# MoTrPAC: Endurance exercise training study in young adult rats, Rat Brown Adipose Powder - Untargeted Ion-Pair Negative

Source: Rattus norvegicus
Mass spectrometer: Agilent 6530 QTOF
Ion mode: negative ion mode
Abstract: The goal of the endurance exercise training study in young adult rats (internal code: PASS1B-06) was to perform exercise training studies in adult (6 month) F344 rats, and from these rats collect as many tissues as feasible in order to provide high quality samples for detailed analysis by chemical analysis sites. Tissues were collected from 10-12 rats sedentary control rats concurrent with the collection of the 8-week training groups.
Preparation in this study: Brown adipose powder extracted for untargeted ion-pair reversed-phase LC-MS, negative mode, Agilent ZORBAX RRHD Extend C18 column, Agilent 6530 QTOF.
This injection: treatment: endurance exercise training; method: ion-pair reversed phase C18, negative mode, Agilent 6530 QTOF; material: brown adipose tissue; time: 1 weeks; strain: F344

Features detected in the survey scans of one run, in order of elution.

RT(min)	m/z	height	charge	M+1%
13.01	938.141	2.0e3	-	-
13.02	428.276	4.3e3	-	-
13.02	781.041	2.7e3	-	-
13.02	495.027	2.6e3	-	-
13.02	521.025	2.4e3	-	-
13.02	580.028	2.1e3	-	-
13.04	517.023	2.8e3	-	-
13.04	447.018	2.6e3	-	-
13.04	588.035	2.3e3	-	-
13.07	577.032	4.2e3	-	-
13.07	621.029	3.5e3	-	-
13.07	509.027	3.3e3	-	-
13.07	685.035	3.3e3	-	-
13.07	343.261	2.6e3	-	-
13.07	419.011	2.2e3	-	-
13.07	156.103	2.2e3	-	-
13.07	815.038	2.1e3	-	-
13.09	497.023	3.4e3	-	-
13.09	332.183	3.4e3	-	-
13.09	401.008	2.5e3	-	-
13.09	439.011	2.4e3	-	-
13.09	576.029	2.3e3	-	-
13.09	457.016	2.3e3	-	-
13.09	421.013	2.3e3	-	-
13.09	408.996	2.3e3	-	-
13.09	676.029	2.0e3	-	-
13.11	143.108	6.3e3	-	-
13.11	493.024	3.0e3	-	-
13.11	483.019	2.9e3	-	-
13.11	363.006	2.0e3	-	-
13.12	251.096	9.0e3	-	-
13.12	385.271	5.1e3	-	-
13.12	473.010	3.8e3	-	-
13.12	507.022	3.0e3	-	-
13.12	527.027	2.9e3	-	-
13.12	485.021	2.6e3	-	-
13.12	447.011	2.3e3	-	-
13.14	511.021	3.4e3	-	-
13.16	465.015	3.4e3	-	-
13.16	819.050	2.9e3	-	-
13.16	548.019	2.2e3	-	-
13.16	642.046	2.1e3	-	-
13.17	378.153	7.9e3	-	-
13.17	561.031	4.3e3	-	-
13.17	375.179	3.2e3	-	-
13.17	783.044	3.1e3	1	46
13.17	469.017	3.1e3	-	-
13.17	381.005	2.2e3	-	-
13.17	670.039	2.2e3	-	-
13.17	558.327	2.2e3	-	-
13.17	728.048	2.2e3	-	-
13.17	851.045	2.0e3	-	-
13.19	439.011	2.4e3	-	-
13.19	236.106	2.3e3	-	-
13.19	427.010	2.1e3	-	-
13.21	487.021	4.0e3	-	-
13.21	501.016	3.6e3	-	-
13.21	491.011	3.3e3	-	-
13.21	481.017	2.9e3	-	-
13.21	632.024	2.9e3	-	-
13.21	626.036	2.7e3	-	-
13.21	859.051	2.4e3	-	-
13.21	875.059	2.4e3	-	-
13.21	542.027	2.1e3	-	-
13.22	635.034	4.4e3	-	-
13.22	541.017	4.3e3	-	-
13.22	525.016	3.5e3	-	-
13.22	807.038	3.2e3	-	-
13.22	467.010	3.0e3	-	-
13.22	668.040	2.4e3	-	-
13.22	562.031	2.4e3	-	-
13.22	449.007	2.3e3	-	-
13.22	610.030	2.3e3	-	-
13.22	899.049	2.0e3	-	-
13.22	431.016	2.0e3	-	-
13.24	583.026	6.4e3	-	-
13.24	641.032	5.6e3	-	-
13.24	563.025	4.7e3	-	-
13.24	591.030	4.6e3	-	-
13.24	589.033	4.2e3	-	-
13.24	529.023	3.9e3	-	-
13.24	837.055	3.0e3	-	-
13.24	826.024	2.8e3	-	-
13.24	437.011	2.5e3	-	-
13.24	853.047	2.4e3	-	-
13.24	514.026	2.1e3	-	-
13.24	865.047	2.0e3	-	-
13.24	417.005	2.0e3	-	-
13.26	659.037	5.8e3	-	-
13.26	515.013	4.2e3	-	-
13.26	543.023	3.8e3	-	-
13.26	503.012	3.5e3	-	-
13.26	493.015	3.1e3	-	-
13.26	479.016	2.7e3	-	-
13.26	451.006	2.6e3	-	-
13.26	484.254	2.4e3	-	-
13.26	538.018	2.3e3	-	-
13.27	627.030	6.2e3	-	-
13.27	649.026	5.5e3	-	-
13.27	547.023	5.3e3	-	-
13.27	505.015	5.1e3	1	32
13.27	551.024	5.1e3	-	-
13.27	623.033	4.8e3	-	-
13.27	755.043	4.8e3	-	-
13.27	573.024	4.6e3	-	-
13.27	545.025	4.4e3	-	-
13.27	533.025	4.3e3	-	-
13.27	487.013	4.2e3	-	-
13.27	557.025	4.1e3	-	-
13.27	571.028	4.1e3	-	-
13.27	531.022	4.0e3	-	-
13.27	805.050	3.9e3	-	-
13.27	513.016	3.6e3	-	-
13.27	485.011	3.2e3	-	-
13.27	833.057	3.0e3	-	-
13.27	612.035	3.0e3	-	-
13.27	845.051	2.9e3	-	-
13.27	453.008	2.5e3	-	-
13.27	381.001	2.4e3	-	-
13.27	622.036	2.3e3	-	-
13.27	766.049	2.2e3	-	-
13.27	356.998	2.2e3	-	-
13.29	601.027	7.7e3	-	-
13.29	575.021	5.5e3	-	-
13.29	721.037	5.1e3	-	-
13.29	823.045	3.3e3	-	-
13.29	664.029	3.2e3	-	-
13.29	835.051	3.1e3	-	-
13.29	847.055	2.7e3	-	-
13.29	413.002	2.1e3	-	-
13.31	619.026	7.3e3	-	-
13.31	639.038	5.7e3	-	-
13.31	607.028	5.0e3	1	56
13.31	575.027	4.4e3	1	59
13.31	585.020	4.4e3	1	47
13.31	603.031	4.1e3	-	-
13.31	483.010	3.8e3	-	-
13.31	588.027	3.3e3	-	-
13.31	445.010	3.1e3	-	-
13.31	841.053	3.0e3	-	-
13.31	821.042	2.9e3	-	-
13.31	883.058	2.4e3	-	-
13.31	407.007	2.4e3	-	-
13.31	686.045	2.2e3	-	-
13.31	770.049	2.1e3	-	-
13.31	409.006	2.0e3	-	-
13.32	741.041	6.0e3	-	-
13.32	595.028	5.3e3	-	-
13.32	703.039	5.1e3	-	-
13.32	767.047	4.5e3	1	49
13.32	787.044	4.4e3	-	-
13.32	553.015	4.1e3	-	-
13.32	809.047	4.1e3	-	-
13.32	509.016	3.5e3	-	-
13.32	817.045	3.4e3	-	-
13.32	471.009	3.1e3	-	-
13.32	833.048	3.1e3	-	-
13.32	630.032	3.1e3	-	-
13.32	457.008	2.7e3	-	-
13.32	688.046	2.6e3	-	-
13.32	636.033	2.3e3	-	-
13.32	578.032	2.3e3	-	-
13.32	748.056	2.3e3	-	-
13.32	914.194	2.3e3	-	-
13.32	566.034	2.1e3	-	-
13.32	435.012	2.0e3	-	-
13.34	613.026	6.8e3	-	-
13.34	631.025	6.4e3	-	-
13.34	615.031	6.2e3	-	-
13.34	537.019	6.0e3	-	-
13.34	643.034	5.9e3	-	-
13.34	691.039	5.7e3	-	-
13.34	555.016	5.7e3	-	-
13.34	709.036	5.6e3	-	-
13.34	567.018	5.0e3	1	40
13.34	673.040	4.9e3	-	-
13.34	571.019	4.5e3	1	45
13.34	699.041	4.2e3	-	-
13.34	515.016	4.0e3	1	44
13.34	815.056	3.7e3	-	-
13.34	499.018	3.4e3	-	-
13.34	642.045	3.1e3	-	-
13.34	477.017	2.8e3	-	-
13.34	594.032	2.7e3	-	-
13.34	598.031	2.7e3	-	-
13.34	419.002	2.7e3	-	-
13.34	626.031	2.7e3	-	-
13.34	849.054	2.6e3	1	54
13.34	668.033	2.4e3	-	-
13.34	592.032	2.4e3	-	-
13.34	756.047	2.2e3	-	-
13.34	881.066	2.2e3	-	-
13.34	520.022	2.0e3	-	-
13.36	569.023	7.1e3	-	-
13.36	697.039	6.0e3	-	-
13.36	723.039	5.5e3	-	-
13.36	589.027	4.4e3	1	54
13.36	535.019	4.2e3	-	-
13.36	827.054	3.4e3	-	-
13.36	521.012	3.4e3	-	-
13.36	831.055	3.2e3	-	-
13.36	634.035	3.0e3	-	-
13.36	489.009	3.0e3	-	-
13.36	463.014	2.9e3	-	-
13.36	869.061	2.9e3	-	-
13.36	358.198	2.5e3	-	-
13.36	582.029	2.5e3	-	-
13.36	459.008	2.4e3	-	-
13.36	865.058	2.3e3	-	-
13.36	871.058	2.2e3	-	-
13.36	411.004	2.0e3	-	-
13.37	639.031	6.2e3	-	-
13.37	665.037	5.8e3	-	-
13.37	549.019	5.4e3	-	-
13.37	653.037	4.6e3	-	-
13.37	855.055	2.8e3	-	-
13.37	534.021	2.5e3	-	-
13.37	782.049	2.3e3	-	-
13.37	508.252	2.1e3	-	-
13.39	757.043	4.9e3	-	-
13.39	720.041	3.4e3	-	-
13.39	827.045	3.2e3	1	61
13.39	648.036	2.8e3	-	-
13.39	861.061	2.4e3	-	-
13.39	808.053	2.3e3	-	-
13.39	802.053	2.1e3	-	-
13.39	818.052	2.1e3	-	-
13.41	633.032	6.9e3	-	-
13.41	629.030	6.2e3	-	-
13.41	785.046	4.4e3	-	-
13.41	843.053	3.6e3	-	-
13.41	642.036	3.3e3	-	-
13.41	594.035	3.3e3	-	-
13.41	614.031	3.1e3	-	-
13.41	664.034	3.0e3	-	-
13.41	626.038	2.9e3	-	-
13.41	564.036	2.6e3	-	-
13.41	568.016	2.2e3	-	-
13.42	587.021	7.1e3	-	-
13.42	669.029	6.6e3	-	-
13.42	645.029	6.4e3	-	-
13.42	655.032	6.2e3	-	-
13.42	637.030	6.0e3	-	-
13.42	599.022	5.9e3	1	41
13.42	621.033	5.4e3	-	-
13.42	671.036	5.3e3	1	69
13.42	737.042	5.1e3	-	-
13.42	685.039	5.0e3	-	-
13.42	591.020	5.0e3	-	-
13.42	561.021	4.7e3	-	-
13.42	535.014	4.2e3	-	-
13.42	799.049	3.9e3	-	-
13.42	527.019	3.8e3	-	-
13.42	730.047	3.0e3	-	-
13.42	606.030	2.5e3	-	-
13.44	677.034	6.4e3	1	56
13.44	647.033	6.2e3	1	56
13.44	597.028	6.2e3	-	-
13.44	581.023	5.9e3	1	43
13.44	661.034	5.5e3	-	-
13.44	739.041	5.3e3	-	-
13.44	667.034	5.2e3	-	-
13.44	735.045	4.7e3	-	-
13.44	603.021	4.4e3	-	-
13.44	458.239	4.4e3	-	-
13.44	531.019	4.2e3	1	53
13.44	795.045	3.7e3	-	-
13.44	511.012	3.6e3	-	-
13.44	620.038	3.5e3	-	-
13.44	670.044	3.4e3	-	-
13.44	829.055	3.3e3	1	60
13.44	823.056	3.3e3	-	-
13.44	449.152	3.3e3	-	-
13.44	716.045	3.3e3	-	-
13.44	813.054	3.2e3	-	-
13.44	602.030	2.7e3	-	-
13.44	610.037	2.6e3	-	-
13.44	430.998	2.5e3	-	-
13.44	832.062	2.2e3	-	-
13.44	585.329	2.0e3	-	-
13.46	599.262	6.7e3	-	-
13.46	695.032	5.8e3	-	-
13.46	721.042	5.4e3	1	65
13.46	625.030	5.3e3	-	-
13.46	711.039	5.2e3	-	-
13.46	707.037	5.2e3	-	-
13.46	565.024	5.1e3	-	-
13.46	745.035	5.0e3	-	-
13.46	559.022	4.6e3	-	-
13.46	773.043	4.5e3	-	-
13.46	749.047	4.2e3	-	-
13.46	539.017	4.0e3	-	-
13.46	769.216	3.9e3	-	-
13.46	684.240	3.9e3	-	-
13.46	495.011	3.7e3	-	-
13.46	616.031	3.6e3	-	-
13.46	507.016	3.5e3	-	-
13.46	529.011	3.4e3	1	51
13.46	837.051	3.3e3	-	-
13.46	628.035	3.3e3	-	-
13.46	650.030	3.1e3	-	-
13.46	596.032	2.8e3	-	-
13.46	854.193	2.8e3	-	-
13.46	939.170	2.7e3	-	-
13.46	770.052	2.6e3	-	-
13.46	867.059	2.6e3	-	-
13.46	772.048	2.4e3	-	-
13.46	863.060	2.4e3	-	-
13.46	857.055	2.3e3	-	-
13.47	611.030	6.4e3	1	51
13.47	605.020	6.1e3	-	-
13.47	657.035	6.1e3	-	-
13.47	743.041	4.8e3	-	-
13.47	717.041	4.7e3	-	-
13.47	751.043	4.5e3	-	-
13.47	555.354	4.5e3	-	-
13.47	491.003	3.8e3	-	-
13.47	819.055	3.6e3	-	-
13.47	821.052	3.5e3	-	-
13.47	811.053	3.5e3	-	-
13.47	892.211	3.4e3	-	-
13.47	851.059	3.1e3	-	-
13.47	760.046	3.0e3	-	-
13.47	839.053	2.7e3	-	-
13.47	873.055	2.5e3	-	-
13.47	562.022	2.2e3	-	-
13.47	796.062	2.1e3	-	-
13.47	893.071	2.0e3	-	-
13.49	729.040	5.4e3	-	-
13.49	689.037	5.4e3	-	-
13.49	681.030	5.3e3	-	-
13.49	641.030	5.0e3	-	-
13.49	765.045	4.9e3	-	-
13.49	593.027	4.8e3	-	-
13.49	791.045	4.6e3	-	-
13.49	797.050	4.4e3	-	-
13.49	777.043	4.3e3	-	-
13.49	793.048	3.9e3	-	-
13.49	656.044	3.4e3	-	-
13.49	686.042	2.8e3	-	-
13.49	859.059	2.6e3	-	-
13.49	853.059	2.4e3	-	-
13.49	570.024	2.3e3	-	-
13.49	435.004	2.3e3	-	-
13.49	893.062	2.0e3	-	-
13.51	665.033	6.2e3	1	51
13.51	683.034	6.0e3	-	-
13.51	617.024	5.4e3	1	46
13.51	653.028	4.6e3	1	58
13.51	779.049	4.5e3	-	-
13.51	769.048	4.5e3	-	-
13.51	517.015	3.9e3	-	-
13.51	692.043	3.9e3	-	-
13.51	724.046	3.2e3	-	-
13.51	720.045	3.0e3	-	-
13.51	622.027	3.0e3	-	-
13.51	477.010	3.0e3	-	-
13.51	704.041	3.0e3	-	-
13.51	624.035	2.8e3	-	-
13.51	833.062	2.8e3	-	-
13.51	750.051	2.8e3	-	-
13.51	584.029	2.4e3	-	-
13.51	479.007	2.4e3	-	-
13.51	425.003	2.3e3	-	-
13.51	604.033	2.2e3	-	-
13.51	455.004	2.2e3	-	-
13.52	705.040	5.2e3	1	60
13.52	573.012	5.2e3	-	-
13.52	747.043	5.1e3	-	-
13.52	533.013	5.0e3	-	-
13.52	699.035	4.9e3	-	-
13.52	763.043	4.9e3	-	-
13.52	609.025	4.8e3	-	-
13.52	623.022	4.5e3	-	-
13.52	577.024	4.5e3	-	-
13.52	652.036	4.1e3	-	-
13.52	801.049	4.0e3	-	-
13.52	825.054	3.2e3	-	-
13.52	758.043	2.9e3	-	-
13.52	630.042	2.8e3	-	-
13.52	463.004	2.7e3	-	-
13.52	437.003	2.4e3	-	-
13.52	879.070	2.2e3	-	-
13.52	552.020	2.1e3	-	-
13.54	715.038	6.2e3	-	-
13.54	663.028	6.1e3	-	-
13.54	675.035	5.7e3	1	56
13.54	771.047	4.7e3	-	-
13.54	731.038	4.6e3	-	-
13.54	635.023	4.3e3	-	-
13.54	740.048	4.1e3	-	-
13.54	646.034	3.4e3	-	-
13.54	815.051	3.4e3	1	72
13.54	638.035	2.6e3	-	-
13.54	845.064	2.5e3	-	-
13.54	564.024	2.4e3	-	-
13.54	818.061	2.3e3	-	-
13.56	785.055	4.0e3	1	70
13.56	674.041	3.3e3	-	-
13.56	658.041	3.2e3	-	-
